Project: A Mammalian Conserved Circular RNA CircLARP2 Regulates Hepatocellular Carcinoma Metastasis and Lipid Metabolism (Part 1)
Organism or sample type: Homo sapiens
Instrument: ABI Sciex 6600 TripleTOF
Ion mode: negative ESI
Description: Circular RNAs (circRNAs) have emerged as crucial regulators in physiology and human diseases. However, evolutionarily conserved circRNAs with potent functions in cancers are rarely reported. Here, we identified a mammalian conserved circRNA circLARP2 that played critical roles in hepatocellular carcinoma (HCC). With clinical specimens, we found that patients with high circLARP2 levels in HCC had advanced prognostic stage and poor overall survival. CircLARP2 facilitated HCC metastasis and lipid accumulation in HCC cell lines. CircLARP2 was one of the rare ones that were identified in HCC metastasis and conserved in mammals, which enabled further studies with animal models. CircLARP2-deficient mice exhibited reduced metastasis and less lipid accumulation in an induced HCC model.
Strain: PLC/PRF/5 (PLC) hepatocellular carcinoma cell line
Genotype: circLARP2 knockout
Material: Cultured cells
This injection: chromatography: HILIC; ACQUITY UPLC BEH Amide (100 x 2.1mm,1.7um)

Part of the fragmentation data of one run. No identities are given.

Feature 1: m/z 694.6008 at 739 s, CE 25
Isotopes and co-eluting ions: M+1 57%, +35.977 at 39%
strong (>30%): 648.601
medium (5-30%): 406.368 364.360 217.845 170.105 472.785 582.529 94.126

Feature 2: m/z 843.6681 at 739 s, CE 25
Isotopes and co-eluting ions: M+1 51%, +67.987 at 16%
strong (>30%): 783.640
medium (5-30%): 168.043 309.281 78.958 310.285
weak (<5%): 281.250 335.298 336.301 282.252

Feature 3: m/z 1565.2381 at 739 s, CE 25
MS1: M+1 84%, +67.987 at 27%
strong (>30%): 281.250 757.613 255.234 756.594 733.596 732.596 282.254
medium (5-30%): 305.249 256.238 333.974 352.688 493.671 870.107 159.235 495.374 368.663 109.979

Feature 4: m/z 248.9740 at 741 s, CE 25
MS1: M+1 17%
strong (>30%): 248.974
medium (5-30%): 112.985
weak (<5%): 216.200 141.037

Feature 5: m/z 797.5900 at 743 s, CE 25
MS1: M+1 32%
strong (>30%): 335.298 168.043 333.281 334.285 336.299 281.250 307.265 282.254 308.268 279.234 309.281 283.266
medium (5-30%): 310.285 280.236 78.958 284.270 301.901 729.573

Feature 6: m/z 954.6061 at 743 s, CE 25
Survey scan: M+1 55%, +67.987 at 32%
strong (>30%): 112.985
medium (5-30%): 180.973 611.249 132.013
weak (<5%): 370.824 193.830 76.100 158.071 181.821

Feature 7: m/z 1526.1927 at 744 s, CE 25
strong (>30%): 305.249 752.563
medium (5-30%): 464.316 307.262 663.254
weak (<5%): 78.725 115.367

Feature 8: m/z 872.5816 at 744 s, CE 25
strong (>30%): 357.281 321.281 812.620 281.249 804.595
medium (5-30%): 283.266 335.296 267.234 323.296 295.266 464.315 309.281 269.250 307.266 337.314 112.985 349.315 255.236

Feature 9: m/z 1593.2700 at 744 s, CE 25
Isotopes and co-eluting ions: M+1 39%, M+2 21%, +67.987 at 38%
strong (>30%): 281.249 758.613 759.616
medium (5-30%): 282.254 1367.942 130.642 137.563 91.662 101.867 250.451 85.631 118.533 228.684 113.482

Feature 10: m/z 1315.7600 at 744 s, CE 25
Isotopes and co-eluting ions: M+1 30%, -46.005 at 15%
strong (>30%): 112.985 301.906 1133.786 535.561 179.057 1094.339 444.421 318.070 446.873 483.106 270.065 250.914 109.017 404.253

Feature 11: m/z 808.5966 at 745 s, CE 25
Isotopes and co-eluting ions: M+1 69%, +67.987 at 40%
strong (>30%): 281.250 335.296 303.234 758.610
medium (5-30%): 740.563 309.279 494.363 293.251 281.218 522.391 689.207 255.233 515.077 305.250 490.327
weak (<5%): 794.069 395.692 283.264

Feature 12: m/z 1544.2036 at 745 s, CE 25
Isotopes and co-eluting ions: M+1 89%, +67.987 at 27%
strong (>30%): 307.265 770.575
medium (5-30%): 283.266 480.312
weak (<5%): 281.249 308.268 771.570

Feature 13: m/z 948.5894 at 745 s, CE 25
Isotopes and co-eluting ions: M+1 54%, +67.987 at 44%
strong (>30%): 174.956 146.961
medium (5-30%): 146.972 395.011

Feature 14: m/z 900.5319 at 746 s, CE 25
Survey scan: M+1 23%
strong (>30%): 900.525 112.985 307.266 564.263 588.266
medium (5-30%): 327.235 365.344 437.224 298.001 128.992 346.096 127.021 102.957 322.285 322.967 113.114 357.669

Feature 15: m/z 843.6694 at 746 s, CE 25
strong (>30%): 783.639
medium (5-30%): 335.297 168.043 336.300 78.958
weak (<5%): 307.266 308.271

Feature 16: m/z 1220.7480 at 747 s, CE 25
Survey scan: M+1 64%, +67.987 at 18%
strong (>30%): 112.985 1106.765 1174.809 179.056 101.024 161.046
medium (5-30%): 89.024 1128.745 143.035 113.024 405.102 243.049 115.883 530.370 902.271 435.740 598.293 119.034

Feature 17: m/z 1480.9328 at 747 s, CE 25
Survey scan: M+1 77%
strong (>30%): 290.089 87.008
medium (5-30%): 1480.917 442.774

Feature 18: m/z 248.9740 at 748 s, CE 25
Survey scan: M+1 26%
strong (>30%): 248.974
medium (5-30%): 112.985
weak (<5%): 172.966

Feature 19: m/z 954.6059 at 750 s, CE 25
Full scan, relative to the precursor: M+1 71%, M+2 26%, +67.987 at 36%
strong (>30%): 112.985
medium (5-30%): 180.973 301.947
weak (<5%): 774.667 506.397

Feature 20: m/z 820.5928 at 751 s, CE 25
strong (>30%): 282.253 281.250 760.616 283.256
medium (5-30%): 305.250 309.281 495.371 310.284 301.217 759.605 311.291 496.371
weak (<5%): 329.250 758.612 820.588 477.356 253.219

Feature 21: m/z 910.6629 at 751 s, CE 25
strong (>30%): 112.985 305.250 850.635
medium (5-30%): 842.545 337.315 301.897 158.976 277.218 281.250 361.311 495.214 331.267 850.471 333.270

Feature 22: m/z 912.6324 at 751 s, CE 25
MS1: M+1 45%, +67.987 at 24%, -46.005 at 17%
strong (>30%): 112.985
medium (5-30%): 213.968
weak (<5%): 301.940

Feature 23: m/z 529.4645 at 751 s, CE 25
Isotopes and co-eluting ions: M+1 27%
strong (>30%): 529.465
weak (<5%): 273.033 83.065 79.094

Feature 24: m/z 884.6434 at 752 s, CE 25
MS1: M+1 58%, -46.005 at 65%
strong (>30%): 305.249 112.985 824.628 309.281 89.024
medium (5-30%): 311.297 546.256 281.249 816.539 335.292 243.059 329.250

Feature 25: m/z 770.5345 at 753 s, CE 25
strong (>30%): 307.265 255.234
medium (5-30%): 283.265 281.249 702.548 309.281
weak (<5%): 480.313 140.011

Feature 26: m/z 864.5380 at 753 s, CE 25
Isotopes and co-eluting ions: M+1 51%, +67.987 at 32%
strong (>30%): 728.562 281.250 309.281
medium (5-30%): 333.281 796.576 283.265 112.985 436.287 464.312 818.533
weak (<5%): 329.248 281.214 255.234 486.298 309.219

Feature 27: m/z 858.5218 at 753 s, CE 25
strong (>30%): 798.662 858.521
medium (5-30%): 281.250 168.043 309.280 520.236 548.269 78.958
weak (<5%): 411.207 439.238 223.964

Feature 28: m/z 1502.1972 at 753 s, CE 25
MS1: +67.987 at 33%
strong (>30%): 281.249 309.281 728.563 255.234
medium (5-30%): 702.546 464.318 282.253 729.565
weak (<5%): 217.855 307.265 446.301 310.288 309.321 1107.903 418.276 572.781 280.142 104.945

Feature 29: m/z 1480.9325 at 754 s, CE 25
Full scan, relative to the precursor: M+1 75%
strong (>30%): 281.249 290.089 309.281 729.572 282.253 87.008
medium (5-30%): 728.560 310.283 1480.919 101.023 89.023 728.419 464.318 1471.379 255.233
weak (<5%): 618.434 85.029 310.247

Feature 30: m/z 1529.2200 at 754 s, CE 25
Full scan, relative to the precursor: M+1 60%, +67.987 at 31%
strong (>30%): 281.250 309.281 728.563 729.566
medium (5-30%): 282.253 310.284 464.318
weak (<5%): 140.011 436.287

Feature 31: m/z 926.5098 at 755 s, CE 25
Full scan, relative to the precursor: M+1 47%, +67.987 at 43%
strong (>30%): 858.522 112.985
medium (5-30%): 174.956 548.270 281.249 301.902 411.208 520.236
weak (<5%): 301.043 744.302 193.912 362.377 350.263 94.942

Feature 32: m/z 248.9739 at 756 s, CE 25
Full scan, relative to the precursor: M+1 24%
strong (>30%): 248.974
medium (5-30%): 112.985
weak (<5%): 186.779

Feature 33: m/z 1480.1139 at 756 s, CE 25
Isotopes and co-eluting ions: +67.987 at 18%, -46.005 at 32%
strong (>30%): 281.250
medium (5-30%): 728.563 309.281 464.319
weak (<5%): 290.089 446.305

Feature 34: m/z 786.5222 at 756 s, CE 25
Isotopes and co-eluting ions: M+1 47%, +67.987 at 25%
strong (>30%): 281.250 336.300 335.297 168.043 337.303
medium (5-30%): 728.564 309.281 786.518 78.958 282.253 467.338 464.316 295.264
weak (<5%): 255.233 307.268 323.296 283.260 468.343

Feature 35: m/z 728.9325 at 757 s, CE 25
strong (>30%): 281.250
medium (5-30%): 282.253 309.281 464.316

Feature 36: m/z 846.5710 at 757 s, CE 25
strong (>30%): 786.649 336.301 335.297
medium (5-30%): 303.234 337.304 168.043 800.661 89.024 778.582 119.034 281.250 101.024 785.633 638.609 394.370
weak (<5%): 179.056 113.024 78.958

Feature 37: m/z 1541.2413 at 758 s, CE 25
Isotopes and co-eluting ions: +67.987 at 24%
strong (>30%): 281.250 728.563
medium (5-30%): 309.281 464.318

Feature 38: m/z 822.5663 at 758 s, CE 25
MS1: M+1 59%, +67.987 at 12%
strong (>30%): 309.281 359.298 281.249 754.578
medium (5-30%): 305.250 283.264 333.284 337.314 462.300 335.297 558.375
weak (<5%): 147.873

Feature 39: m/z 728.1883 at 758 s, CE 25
strong (>30%): 281.250
medium (5-30%): 464.317 309.281
weak (<5%): 446.306

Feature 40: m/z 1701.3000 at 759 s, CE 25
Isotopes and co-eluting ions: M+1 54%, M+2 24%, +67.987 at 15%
strong (>30%): 281.250 728.563
medium (5-30%): 729.566 282.253 464.317 309.280

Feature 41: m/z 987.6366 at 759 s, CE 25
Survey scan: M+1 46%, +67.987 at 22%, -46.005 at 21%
strong (>30%): 174.956
medium (5-30%): 146.961 301.904

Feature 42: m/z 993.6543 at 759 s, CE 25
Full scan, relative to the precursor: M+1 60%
strong (>30%): 112.985
medium (5-30%): 797.659 180.973 947.717
weak (<5%): 293.792 855.909 659.554 311.766 89.024 571.389 632.029

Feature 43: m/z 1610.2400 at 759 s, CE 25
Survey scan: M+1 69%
strong (>30%): 281.250 728.563 729.565
medium (5-30%): 282.252 797.655 301.946 333.283 796.558
weak (<5%): 464.315 1270.201 78.958 1378.889 309.280 126.043 146.444 116.907 139.799

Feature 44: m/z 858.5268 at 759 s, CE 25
strong (>30%): 798.661
medium (5-30%): 168.043 78.958
weak (<5%): 797.659

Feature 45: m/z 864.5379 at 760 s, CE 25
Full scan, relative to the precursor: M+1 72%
strong (>30%): 281.251 728.564
medium (5-30%): 140.111 510.904 333.282

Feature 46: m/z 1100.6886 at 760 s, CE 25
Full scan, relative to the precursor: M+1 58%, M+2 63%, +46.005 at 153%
strong (>30%): 1054.678 746.781 167.537 96.271 223.337 105.897

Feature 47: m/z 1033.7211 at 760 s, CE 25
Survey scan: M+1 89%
strong (>30%): 872.787 418.259 388.772 690.049 294.143 411.063 296.290

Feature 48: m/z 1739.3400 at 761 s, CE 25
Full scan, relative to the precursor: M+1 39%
strong (>30%): 112.985
medium (5-30%): 798.659 797.656

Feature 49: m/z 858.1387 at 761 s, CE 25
strong (>30%): 797.657 798.661 168.043
medium (5-30%): 78.958

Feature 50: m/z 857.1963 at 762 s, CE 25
strong (>30%): 797.657
medium (5-30%): 168.043 78.958

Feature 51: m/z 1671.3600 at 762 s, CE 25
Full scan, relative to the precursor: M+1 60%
strong (>30%): 797.657 798.661
medium (5-30%): 168.043 78.958

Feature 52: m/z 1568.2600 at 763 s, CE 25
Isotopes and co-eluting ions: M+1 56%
strong (>30%): 335.297 754.581 755.581 336.300
medium (5-30%): 309.282 281.250 436.286 307.265
weak (<5%): 310.286

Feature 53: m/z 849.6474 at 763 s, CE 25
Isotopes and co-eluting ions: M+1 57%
strong (>30%): 797.657 799.665 168.043
medium (5-30%): 78.958 331.371 86.912 294.233

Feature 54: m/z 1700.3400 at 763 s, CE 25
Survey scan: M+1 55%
strong (>30%): 797.656 798.663 281.249
medium (5-30%): 168.043 728.564 335.298 309.281 301.946 78.958 754.577 827.651
weak (<5%): 624.488 787.346 98.233

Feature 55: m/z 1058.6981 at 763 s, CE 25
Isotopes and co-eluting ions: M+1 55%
strong (>30%): 112.985
medium (5-30%): 944.701 301.948 189.223 94.074 277.171 456.383 255.850 187.181 194.173 199.995

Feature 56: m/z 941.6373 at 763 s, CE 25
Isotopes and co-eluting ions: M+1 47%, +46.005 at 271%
strong (>30%): 797.659 128.959
medium (5-30%): 168.044 570.230 112.015 116.921 288.157 348.709

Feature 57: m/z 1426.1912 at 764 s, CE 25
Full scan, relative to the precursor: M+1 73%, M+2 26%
strong (>30%): 797.658
medium (5-30%): 214.248 118.604 130.358 126.248 102.048

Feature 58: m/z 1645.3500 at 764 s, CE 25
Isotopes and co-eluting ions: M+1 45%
strong (>30%): 797.658 771.641 798.661 772.645 168.043
medium (5-30%): 78.958
weak (<5%): 799.653

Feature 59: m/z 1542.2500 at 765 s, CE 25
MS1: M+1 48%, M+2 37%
strong (>30%): 281.250 335.297 728.563 729.565
medium (5-30%): 309.280 282.254 755.576 336.302 754.579 310.286 464.320 436.285
weak (<5%): 1414.124 307.266

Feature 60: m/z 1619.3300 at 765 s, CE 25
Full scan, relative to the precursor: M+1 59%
strong (>30%): 771.641 772.646
medium (5-30%): 168.043 78.958 797.656
weak (<5%): 1414.119 271.352

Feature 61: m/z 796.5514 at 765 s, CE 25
strong (>30%): 281.249 168.043 728.559
medium (5-30%): 333.282 78.958 309.281 335.299 305.248 464.316 283.265 89.024

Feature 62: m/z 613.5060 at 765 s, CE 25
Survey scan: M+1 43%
strong (>30%): 560.920 464.786 550.848 204.259 228.281 260.818 157.126 142.088

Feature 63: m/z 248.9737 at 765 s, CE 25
strong (>30%): 248.974
weak (<5%): 230.746 160.142 194.821

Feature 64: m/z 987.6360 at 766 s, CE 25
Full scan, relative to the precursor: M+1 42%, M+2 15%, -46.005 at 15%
strong (>30%): 174.956
medium (5-30%): 146.961
weak (<5%): 118.965

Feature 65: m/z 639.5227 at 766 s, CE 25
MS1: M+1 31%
strong (>30%): 78.942 357.364 256.903 241.094 135.135

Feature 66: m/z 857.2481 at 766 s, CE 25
strong (>30%): 797.657
medium (5-30%): 168.043 78.958

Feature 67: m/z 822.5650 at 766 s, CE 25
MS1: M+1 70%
strong (>30%): 335.297 754.578
medium (5-30%): 772.643 307.265 305.250 436.284 168.042
weak (<5%): 309.283

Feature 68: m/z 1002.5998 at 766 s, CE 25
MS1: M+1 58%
strong (>30%): 267.968
medium (5-30%): 223.979 658.348 942.576 167.209 909.487 95.917 786.704

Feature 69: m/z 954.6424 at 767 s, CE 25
strong (>30%): 112.985
medium (5-30%): 301.944 863.178 708.133 83.009 221.134 99.951

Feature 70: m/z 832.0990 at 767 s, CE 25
strong (>30%): 771.641 772.645 168.043
medium (5-30%): 78.958

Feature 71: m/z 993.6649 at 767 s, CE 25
strong (>30%): 112.985
medium (5-30%): 947.716 797.654 89.024 113.024 180.973 179.055 623.616 101.024 143.035 120.900
weak (<5%): 246.188 173.218 265.062

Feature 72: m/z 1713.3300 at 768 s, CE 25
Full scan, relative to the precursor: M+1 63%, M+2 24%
strong (>30%): 112.985
medium (5-30%): 797.663 771.643 798.662 772.647
weak (<5%): 301.897

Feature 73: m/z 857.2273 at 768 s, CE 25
strong (>30%): 797.657
medium (5-30%): 168.043 78.958

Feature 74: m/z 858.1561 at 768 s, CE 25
strong (>30%): 798.661 797.658 168.043
medium (5-30%): 78.958
